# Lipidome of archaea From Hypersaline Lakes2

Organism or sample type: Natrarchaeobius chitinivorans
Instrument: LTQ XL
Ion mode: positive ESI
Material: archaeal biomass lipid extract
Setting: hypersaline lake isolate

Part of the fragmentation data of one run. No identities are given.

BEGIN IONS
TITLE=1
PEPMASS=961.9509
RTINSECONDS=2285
257.025 100
745.865 76
527.452 64
808.859 30
746.871 25
959.997 24
594.343 20
457.351 11
747.915 9
682.743 7
905.910 6
681.467 5
611.641 5
607.526 5
528.598 5
458.720 4
END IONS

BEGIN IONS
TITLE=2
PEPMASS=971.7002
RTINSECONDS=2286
953.730 100
939.897 36
249.084 21
939.288 8
954.807 7
END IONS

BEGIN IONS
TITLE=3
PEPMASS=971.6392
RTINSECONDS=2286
953.594 100
939.784 47
249.028 16
951.712 14
937.848 7
803.988 4
END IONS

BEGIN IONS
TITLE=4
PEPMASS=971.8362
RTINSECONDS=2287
953.655 100
939.708 43
954.694 24
249.076 15
940.818 10
END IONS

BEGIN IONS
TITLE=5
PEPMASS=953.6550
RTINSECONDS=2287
249.003 100
585.481 51
529.343 44
599.512 43
655.621 26
337.333 22
673.591 17
603.299 17
231.112 16
449.466 6
435.436 5
357.299 5
305.227 5
656.620 4
217.068 4
586.592 4
END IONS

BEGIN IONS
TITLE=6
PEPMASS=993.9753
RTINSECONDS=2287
993.961 100
961.804 32
825.844 28
271.000 28
745.924 17
975.865 16
962.843 16
826.891 15
881.956 13
713.538 12
746.893 12
643.494 10
976.830 10
991.880 9
882.870 7
527.514 6
289.144 5
827.890 4
714.557 4
457.446 3
644.530 3
963.859 3
883.796 2
747.991 2
715.651 2
977.876 2
900.945 2
900.044 1
END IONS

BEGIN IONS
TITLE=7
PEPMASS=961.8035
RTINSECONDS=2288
961.811 100
745.965 14
257.061 8
527.549 7
959.695 7
746.848 6
457.378 5
681.568 3
807.817 2
747.649 2
682.558 2
593.447 1
664.481 1
594.767 1
663.263 1
944.367 1
459.721 1
238.956 1
808.679 1
728.657 1
751.668 1
528.333 1
END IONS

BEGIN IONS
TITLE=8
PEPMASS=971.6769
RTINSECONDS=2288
953.702 100
939.823 47
249.068 16
951.784 8
END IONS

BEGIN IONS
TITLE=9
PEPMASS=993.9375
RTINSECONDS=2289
993.934 100
961.875 34
825.794 31
271.134 27
975.939 20
713.556 17
745.855 16
991.811 15
881.971 14
826.929 13
643.445 12
962.829 9
714.610 7
746.935 6
527.476 5
977.010 4
883.119 4
644.469 4
289.062 3
457.529 2
END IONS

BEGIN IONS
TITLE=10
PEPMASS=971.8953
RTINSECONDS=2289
953.754 100
939.789 43
954.718 25
249.039 18
940.782 11
END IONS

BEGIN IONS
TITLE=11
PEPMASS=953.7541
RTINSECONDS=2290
248.987 100
585.443 58
529.319 58
599.514 50
655.535 29
231.150 26
673.542 17
603.347 11
519.570 8
723.769 7
427.420 7
586.547 6
389.771 6
357.256 6
305.192 5
921.619 5
435.530 5
641.582 4
217.040 4
END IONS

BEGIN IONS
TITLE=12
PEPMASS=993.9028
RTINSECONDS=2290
961.945 100
825.864 91
271.105 76
745.867 59
975.915 54
881.961 52
713.619 51
826.873 50
962.928 48
643.440 41
991.838 35
746.860 33
976.927 31
882.920 27
527.461 19
289.107 18
714.656 14
644.597 12
827.956 11
457.527 9
963.801 8
715.546 8
528.485 6
747.969 6
977.909 5
901.024 4
883.907 4
END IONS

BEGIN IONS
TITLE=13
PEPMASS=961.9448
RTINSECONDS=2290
257.075 100
959.833 79
747.009 46
745.889 37
527.413 28
808.045 16
457.480 16
682.638 12
528.792 12
663.165 10
593.370 9
681.662 7
594.627 6
728.632 6
664.643 5
744.053 4
END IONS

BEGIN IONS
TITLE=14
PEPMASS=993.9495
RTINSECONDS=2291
961.917 100
825.795 90
271.063 60
975.865 59
713.564 57
745.903 50
991.754 50
881.938 48
643.452 41
962.897 20
826.987 20
714.590 16
883.022 15
976.847 15
746.830 14
527.647 14
289.090 11
644.513 11
715.645 9
457.451 7
645.629 5
973.807 5
959.851 4
899.903 4
END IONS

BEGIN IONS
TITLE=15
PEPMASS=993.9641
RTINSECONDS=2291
961.826 100
825.908 84
991.886 77
713.525 71
270.970 54
643.486 48
746.042 44
975.779 39
881.926 32
714.615 26
644.544 17
527.592 11
457.509 9
289.187 8
825.176 7
715.631 7
745.264 7
899.954 6
823.900 6
973.756 5
959.636 5
826.864 4
END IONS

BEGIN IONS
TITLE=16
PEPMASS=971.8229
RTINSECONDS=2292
953.709 100
939.764 38
954.703 19
249.127 15
940.852 9
END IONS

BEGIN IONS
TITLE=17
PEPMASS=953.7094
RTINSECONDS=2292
249.128 100
585.507 67
529.401 42
599.525 34
655.553 26
673.492 17
231.104 15
603.462 12
217.021 8
357.358 8
449.498 7
723.545 6
427.509 5
586.446 4
END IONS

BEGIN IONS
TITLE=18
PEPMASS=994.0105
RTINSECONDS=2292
961.761 100
825.965 91
271.023 81
713.561 59
962.839 58
745.883 53
975.808 52
826.858 51
643.508 45
881.938 45
991.896 39
976.840 33
746.874 32
882.848 29
714.552 23
527.521 19
644.571 16
289.164 15
827.887 13
963.836 11
825.357 9
457.551 8
625.645 6
977.961 6
715.523 6
899.951 6
883.957 5
528.472 5
END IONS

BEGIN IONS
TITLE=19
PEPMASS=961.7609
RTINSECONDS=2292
959.693 100
257.016 68
745.903 53
746.973 50
593.544 18
527.676 17
529.650 16
528.633 12
663.378 9
681.682 8
611.570 7
538.632 7
END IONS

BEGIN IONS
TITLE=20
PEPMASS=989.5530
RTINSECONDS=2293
643.390 100
713.549 98
714.682 17
641.407 13
644.434 11
363.064 8
711.368 4
END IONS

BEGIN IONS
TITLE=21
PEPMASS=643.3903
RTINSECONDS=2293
363.208 100
457.500 48
271.011 45
625.563 34
611.504 20
209.134 19
531.419 14
626.628 4
475.374 4
END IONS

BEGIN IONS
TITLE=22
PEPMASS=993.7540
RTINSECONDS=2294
961.853 100
825.803 87
713.575 78
975.829 65
991.923 64
271.110 56
745.950 51
881.921 40
643.449 37
714.622 27
826.813 18
527.499 17
962.815 15
746.953 14
644.493 11
882.850 10
289.117 9
625.582 8
715.649 8
457.442 7
976.881 7
961.236 6
899.911 6
743.780 6
695.672 6
959.892 5
823.868 5
645.778 5
END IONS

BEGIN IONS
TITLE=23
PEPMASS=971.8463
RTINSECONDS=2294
953.734 100
939.741 40
954.773 25
249.064 15
940.842 11
951.673 4
END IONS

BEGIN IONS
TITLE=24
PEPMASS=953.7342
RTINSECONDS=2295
249.077 100
585.416 40
599.401 39
529.353 37
655.508 24
231.081 20
603.430 18
673.372 11
505.506 7
586.469 6
449.452 5
427.117 5
600.482 5
435.350 5
221.181 4
END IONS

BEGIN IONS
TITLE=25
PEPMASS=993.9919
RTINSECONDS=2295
961.813 100
825.820 96
271.146 92
713.572 79
745.873 64
643.538 64
962.849 63
975.779 59
881.866 54
991.835 53
826.916 53
976.877 37
746.895 31
714.516 30
882.926 26
527.522 17
644.549 15
289.162 13
457.488 12
828.030 11
883.920 8
715.574 8
963.830 8
899.902 7
977.853 6
748.123 5
625.606 5
272.094 5
END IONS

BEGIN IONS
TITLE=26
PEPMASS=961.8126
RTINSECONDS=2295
959.900 100
256.994 64
746.064 46
747.220 23
681.555 20
527.478 17
682.505 14
612.614 13
593.560 7
458.415 7
663.751 6
537.545 5
611.473 5
881.926 4
END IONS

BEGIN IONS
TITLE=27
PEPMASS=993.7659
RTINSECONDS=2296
825.901 100
713.529 93
961.818 84
991.874 68
271.049 64
643.575 53
745.905 52
975.802 48
881.822 46
714.614 35
962.821 33
826.912 16
976.740 14
527.488 13
644.507 13
746.955 12
715.646 11
882.894 10
289.151 7
625.200 5
973.819 5
900.110 4
824.794 4
END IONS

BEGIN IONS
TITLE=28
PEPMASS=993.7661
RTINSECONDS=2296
713.498 100
991.882 66
961.849 54
825.943 46
643.428 42
975.933 39
271.118 37
745.790 34
714.549 28
881.864 28
715.586 13
644.561 12
527.503 10
962.921 8
959.717 7
807.861 6
826.862 5
289.092 5
457.428 4
823.773 4
976.938 4
END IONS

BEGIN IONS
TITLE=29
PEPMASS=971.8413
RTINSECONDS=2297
953.710 100
939.774 44
954.777 25
249.074 18
940.834 11
951.853 5
939.143 4
END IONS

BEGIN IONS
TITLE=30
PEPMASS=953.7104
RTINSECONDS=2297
249.040 100
585.500 45
529.418 41
655.598 35
599.510 33
337.378 18
231.122 17
603.552 13
449.480 10
673.533 9
216.973 8
571.482 5
530.523 4
656.753 4
END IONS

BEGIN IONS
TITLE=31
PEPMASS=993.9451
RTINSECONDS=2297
961.803 100
825.854 98
713.619 96
271.115 89
643.457 62
975.900 54
745.866 53
991.825 50
962.834 49
826.889 42
881.888 42
746.895 35
714.598 29
976.918 24
882.879 24
527.479 22
644.503 20
289.051 14
715.536 12
457.417 11
827.884 8
963.957 8
899.871 7
645.414 7
959.937 6
625.522 6
883.888 6
528.537 5
END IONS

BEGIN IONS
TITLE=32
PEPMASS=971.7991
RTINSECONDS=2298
953.814 100
939.742 64
951.747 44
954.762 26
249.125 24
937.717 19
952.911 19
939.028 15
940.866 11
804.535 6
231.040 5
END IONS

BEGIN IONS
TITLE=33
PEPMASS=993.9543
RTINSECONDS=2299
993.944 100
713.539 33
961.793 32
825.893 31
991.803 25
271.073 22
975.845 19
745.953 16
643.438 15
714.584 15
882.025 13
826.928 7
962.918 7
644.539 6
527.636 5
882.870 5
747.009 5
289.075 4
715.585 4
976.773 3
645.453 3
899.952 2
959.695 2
900.991 1
823.822 1
973.802 1
END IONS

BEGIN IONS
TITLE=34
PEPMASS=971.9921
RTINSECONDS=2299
953.711 100
939.772 41
954.801 31
249.011 19
940.778 15
951.746 5
END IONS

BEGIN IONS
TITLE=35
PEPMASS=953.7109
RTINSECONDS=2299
248.987 100
585.578 53
529.402 34
599.537 34
655.575 24
231.033 22
673.613 16
337.409 15
603.263 15
674.658 9
217.104 8
723.704 7
449.542 7
250.056 6
586.630 6
435.500 5
600.459 5
656.482 4
604.408 4
END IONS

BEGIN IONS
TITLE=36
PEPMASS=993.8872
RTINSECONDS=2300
713.554 100
961.855 90
825.845 81
271.001 67
643.440 57
991.927 51
745.840 50
975.899 44
714.588 42
962.845 40
881.804 37
826.879 34
746.882 26
882.932 22
976.875 20
644.455 18
527.551 16
289.092 14
715.604 13
457.523 8
964.003 8
645.444 7
747.808 6
807.876 5
959.817 5
900.901 5
625.436 5
899.804 4
END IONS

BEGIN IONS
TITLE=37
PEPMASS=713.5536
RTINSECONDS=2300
271.062 100
527.512 68
681.369 39
695.395 34
545.519 24
601.561 21
682.569 13
528.434 12
209.105 10
546.558 8
696.764 8
272.239 8
289.003 7
560.164 5
END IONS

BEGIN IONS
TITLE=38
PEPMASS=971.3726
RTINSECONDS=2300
953.718 100
939.699 44
249.035 16
951.745 6
END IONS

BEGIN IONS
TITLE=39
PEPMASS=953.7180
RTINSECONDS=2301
249.032 100
585.454 53
529.391 39
599.439 37
655.488 25
673.573 24
231.077 21
603.430 15
435.396 7
505.535 5
217.111 4
519.470 4
357.078 4
END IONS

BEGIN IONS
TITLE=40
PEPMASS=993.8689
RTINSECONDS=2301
713.556 100
991.822 56
825.858 51
961.850 48
643.486 37
975.775 32
714.524 30
271.154 28
745.928 23
881.899 23
644.566 10
959.899 9
527.620 9
962.872 8
715.512 8
289.054 7
961.146 6
826.964 6
457.491 6
645.556 5
747.013 4
END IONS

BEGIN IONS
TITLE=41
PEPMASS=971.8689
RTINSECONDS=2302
953.722 100
939.738 41
954.741 21
249.159 16
940.885 10
951.784 6
END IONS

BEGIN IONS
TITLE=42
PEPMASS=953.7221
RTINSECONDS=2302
249.068 100
585.540 69
599.317 56
529.440 43
655.545 32
603.380 22
407.486 21
673.519 21
231.113 16
449.402 9
217.142 8
600.403 7
357.336 6
571.398 6
586.528 5
305.244 5
427.474 4
519.476 4
653.547 4
END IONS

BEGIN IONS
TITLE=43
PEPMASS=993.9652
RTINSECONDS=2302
713.524 100
961.815 77
825.756 73
271.064 66
991.891 63
643.452 54
975.872 43
714.633 41
745.963 41
881.894 35
962.896 32
826.866 32
976.946 24
882.944 21
746.862 20
644.438 20
715.649 15
289.081 11
527.536 11
959.785 9
827.936 8
645.548 7
457.493 6
899.824 5
963.892 5
883.945 5
823.876 5
528.568 4
END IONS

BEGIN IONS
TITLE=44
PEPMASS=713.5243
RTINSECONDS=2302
271.069 100
527.547 95
695.616 68
681.603 64
601.563 47
682.699 41
528.518 35
545.635 23
289.158 23
602.456 21
465.725 13
529.635 13
546.944 12
209.156 12
620.509 12
696.606 10
365.034 9
619.346 6
465.042 6
191.051 6
257.218 5
600.841 5
END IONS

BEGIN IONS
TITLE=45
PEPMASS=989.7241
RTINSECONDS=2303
713.575 100
643.388 85
714.577 26
641.445 21
644.482 18
363.085 15
711.444 6
END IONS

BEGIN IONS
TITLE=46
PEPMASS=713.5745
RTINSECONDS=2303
271.009 100
363.003 68
527.643 64
681.620 60
695.555 26
601.654 22
545.604 18
682.693 16
289.062 13
528.638 12
559.692 11
209.070 11
465.569 11
546.647 6
602.638 5
696.632 5
364.066 5
END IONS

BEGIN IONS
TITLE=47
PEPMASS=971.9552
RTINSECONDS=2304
953.699 100
939.677 46
954.734 29
249.008 20
940.872 15
951.751 7
END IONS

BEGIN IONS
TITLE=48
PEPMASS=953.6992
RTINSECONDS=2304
249.108 100
585.419 52
529.442 41
599.400 28
231.085 17
655.566 17
673.473 14
603.420 10
586.393 7
217.064 6
435.482 6
530.477 6
449.462 5
656.568 4
723.623 4
357.264 4
571.449 4
END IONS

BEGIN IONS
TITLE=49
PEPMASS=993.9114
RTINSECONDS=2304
993.925 100
713.501 52
825.834 35
271.052 33
961.856 31
643.530 27
991.889 26
975.846 23
714.569 22
745.887 21
881.877 19
826.900 17
962.814 17
976.847 13
644.546 12
746.873 11
882.920 9
715.552 8
527.479 7
645.566 5
289.121 5
959.858 3
961.152 3
827.944 3
963.865 3
457.496 3
272.035 2
END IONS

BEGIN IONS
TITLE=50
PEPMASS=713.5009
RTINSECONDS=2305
271.035 100
527.419 82
681.512 61
682.534 36
545.680 26
695.532 24
289.223 20
601.448 20
528.579 17
465.515 14
209.151 11
271.985 10
683.612 8
696.641 7
602.617 7
697.583 6
365.192 5
177.084 4
466.557 4
364.378 4
END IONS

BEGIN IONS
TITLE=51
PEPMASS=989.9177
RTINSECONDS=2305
713.542 100
643.451 79
714.546 27
641.373 20
644.476 18
363.181 15
642.342 5
711.490 5
END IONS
